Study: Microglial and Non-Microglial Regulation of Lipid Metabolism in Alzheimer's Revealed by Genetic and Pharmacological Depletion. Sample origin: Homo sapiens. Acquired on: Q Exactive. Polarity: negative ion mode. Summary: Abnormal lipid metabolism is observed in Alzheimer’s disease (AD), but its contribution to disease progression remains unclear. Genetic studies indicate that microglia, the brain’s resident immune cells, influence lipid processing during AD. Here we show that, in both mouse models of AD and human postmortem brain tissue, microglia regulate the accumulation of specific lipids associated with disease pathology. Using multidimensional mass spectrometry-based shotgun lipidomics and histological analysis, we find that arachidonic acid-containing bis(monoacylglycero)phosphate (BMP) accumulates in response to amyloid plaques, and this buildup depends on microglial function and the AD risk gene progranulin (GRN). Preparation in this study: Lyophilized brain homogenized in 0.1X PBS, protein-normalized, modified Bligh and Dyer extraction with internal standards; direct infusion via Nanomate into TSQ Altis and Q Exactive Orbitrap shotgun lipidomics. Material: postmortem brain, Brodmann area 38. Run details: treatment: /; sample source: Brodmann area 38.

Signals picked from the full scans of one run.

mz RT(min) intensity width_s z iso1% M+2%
810.432 3.63 3.7e4 6 - - -
759.430 3.63 3.3e4 6 - - -
996.554 3.63 3.2e4 8 - - -
708.931 3.63 3.1e4 5 - - -
563.499 3.63 3.0e4 5 - - -
679.354 3.63 2.8e4 6 - - -
863.650 3.64 2.6e4 4 - - -
594.957 3.65 3.7e4 23 - - -
861.887 3.65 3.6e4 5 - - -
788.968 3.65 3.3e4 5 - - -
712.434 3.65 3.0e4 5 - - -
782.527 3.65 4.4e4 8 - - -
599.523 3.65 4.1e4 19 - - -
592.305 3.65 3.9e4 7 - - -
924.920 3.65 3.8e4 9 - - -
865.495 3.65 3.8e4 8 - - -
816.852 3.65 3.8e4 9 - - -
857.462 3.65 3.6e4 8 - - -
805.601 3.65 3.6e4 9 - - -
752.543 3.65 3.5e4 12 - - -
595.883 3.65 3.3e4 6 - - -
826.671 3.65 3.2e4 4 - - -
566.949 3.65 3.2e4 6 - - -
581.289 3.65 3.1e4 13 - - -
918.656 3.65 3.0e4 3 - - -
822.555 3.65 2.9e4 6 - - -
857.566 3.65 2.9e4 4 - - -
627.554 3.66 2.7e4 6 - - -
603.317 3.68 3.5e4 23 - - -
594.876 3.69 4.2e4 8 - - -
850.922 3.69 3.8e4 5 - - -
847.525 3.69 3.8e4 8 - - -
583.452 3.69 3.0e4 4 - - -
762.514 3.69 2.9e4 5 - - -
604.358 3.70 3.2e4 7 - - -
782.490 3.70 2.9e4 4 - - -
874.924 3.73 3.5e4 8 - - -
768.540 3.73 3.4e4 4 - - -
696.474 3.73 3.1e4 5 - - -
574.952 3.73 3.1e4 6 - - -
850.515 3.73 2.9e4 6 - - -
819.510 3.73 2.8e4 5 - - -
766.389 3.73 2.5e4 4 - - -
581.428 3.74 3.7e4 7 - - -
824.930 3.74 3.4e4 13 - - -
560.956 3.74 3.1e4 6 - - -
955.556 3.74 2.9e4 9 - - -
683.588 3.75 3.5e4 12 - - -
788.968 3.76 3.8e4 4 - - -
956.915 3.76 3.8e4 5 - - -
708.940 3.76 3.7e4 13 - - -
643.378 3.76 3.0e4 9 - - -
933.915 3.77 2.7e4 4 - - -
711.471 3.77 2.7e4 6 - - -
684.938 3.78 4.0e4 15 - - -
826.671 3.79 4.2e4 5 - - -
594.957 3.79 4.1e4 8 - - -
728.899 3.79 4.1e4 9 - - -
889.571 3.79 3.9e4 8 - - -
834.480 3.79 3.7e4 12 - - -
827.936 3.79 3.4e4 14 - - -
893.423 3.80 4.0e4 10 2 78 -
996.554 3.80 3.0e4 6 - - -
736.387 3.81 4.3e4 3 - - -
838.585 3.81 3.8e4 6 - - -
800.926 3.81 3.8e4 9 - - -
593.867 3.81 3.6e4 7 - - -
990.916 3.81 3.6e4 5 - - -
754.569 3.81 3.5e4 10 - - -
865.494 3.81 3.1e4 8 - - -
592.562 3.81 3.1e4 9 - - -
717.520 3.81 2.9e4 7 - - -
657.528 3.81 2.6e4 5 - - -
778.894 3.82 4.3e4 5 - - -
646.608 3.82 4.0e4 6 - - -
959.917 3.82 3.9e4 14 - - -
782.528 3.82 3.8e4 7 - - -
937.934 3.82 2.8e4 4 - - -
857.461 3.83 4.4e4 12 - - -
583.452 3.83 4.1e4 4 - - -
643.549 3.83 3.5e4 17 - - -
551.185 3.83 3.4e4 7 - - -
713.304 3.83 2.9e4 9 - - -
640.943 3.84 4.3e4 8 - - -
859.422 3.84 3.8e4 3 - - -
607.467 3.84 3.3e4 9 - - -
861.886 3.85 4.3e4 4 - - -
791.931 3.85 4.2e4 12 - - -
595.883 3.85 3.8e4 6 - - -
617.867 3.85 3.7e4 4 2 106 -
591.224 3.85 3.6e4 14 - - -
702.510 3.85 3.5e4 17 - - -
752.004 3.85 3.4e4 15 - - -
672.875 3.85 2.9e4 7 - - -
975.826 3.85 2.8e4 9 - - -
720.949 3.85 2.8e4 6 - - -
977.540 3.85 2.5e4 6 - - -
587.366 3.86 3.9e4 7 - - -
600.488 3.86 3.7e4 13 - - -
857.566 3.86 3.5e4 6 - - -
